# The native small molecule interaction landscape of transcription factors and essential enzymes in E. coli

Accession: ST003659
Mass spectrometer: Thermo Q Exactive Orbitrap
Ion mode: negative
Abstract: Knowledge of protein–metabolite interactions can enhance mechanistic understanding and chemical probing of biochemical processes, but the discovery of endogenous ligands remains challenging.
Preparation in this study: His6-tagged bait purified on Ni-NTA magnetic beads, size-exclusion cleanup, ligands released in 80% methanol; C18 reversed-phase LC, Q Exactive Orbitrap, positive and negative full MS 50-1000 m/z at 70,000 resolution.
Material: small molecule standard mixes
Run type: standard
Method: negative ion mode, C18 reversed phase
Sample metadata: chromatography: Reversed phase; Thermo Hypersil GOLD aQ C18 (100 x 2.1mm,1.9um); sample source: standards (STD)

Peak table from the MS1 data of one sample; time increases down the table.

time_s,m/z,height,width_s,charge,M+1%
20,264.055,1.4e5,7,1,11
21,166.998,2.0e5,6,-,-
22,232.989,1.5e5,4,-,-
22,189.966,1.3e5,6,-,-
24,159.065,2.0e6,10,1,8
24,217.961,4.1e5,7,-,-
24,273.919,2.0e5,5,-,-
24,171.955,1.4e5,6,-,-
24,286.024,1.3e5,6,-,-
25,301.914,3.1e5,5,1,6
25,215.023,1.9e5,9,1,8
25,347.920,1.5e5,5,-,-
26,153.018,3.9e6,6,1,9
26,196.028,3.1e6,4,-,-
26,243.018,5.2e5,7,1,9
26,236.971,3.0e5,5,-,-
26,151.003,1.8e5,18,1,13
26,183.015,1.7e5,5,-,-
26,282.977,1.5e5,5,-,-
26,366.930,1.3e5,5,-,-
26,344.982,1.2e5,7,-,-
26,198.024,1.2e5,5,-,-
26,372.976,1.1e5,6,-,-
26,212.971,1.1e5,7,-,-
27,174.955,4.3e6,26,1,3
27,276.919,1.9e6,26,1,5
27,304.914,1.8e6,20,1,6
27,228.019,7.7e5,5,1,7
27,247.013,6.6e5,6,1,7
27,260.941,5.4e5,26,1,12
27,158.978,4.6e5,27,1,12
27,288.936,4.4e5,19,1,14
27,274.025,3.5e5,5,1,7
27,406.877,3.1e5,20,1,8
27,249.967,2.9e5,18,1,8
27,438.849,2.7e5,24,1,10
27,357.977,2.7e5,5,-,-
27,200.023,2.7e5,5,-,-
27,390.899,2.3e5,21,1,16
27,434.872,2.1e5,11,-,-
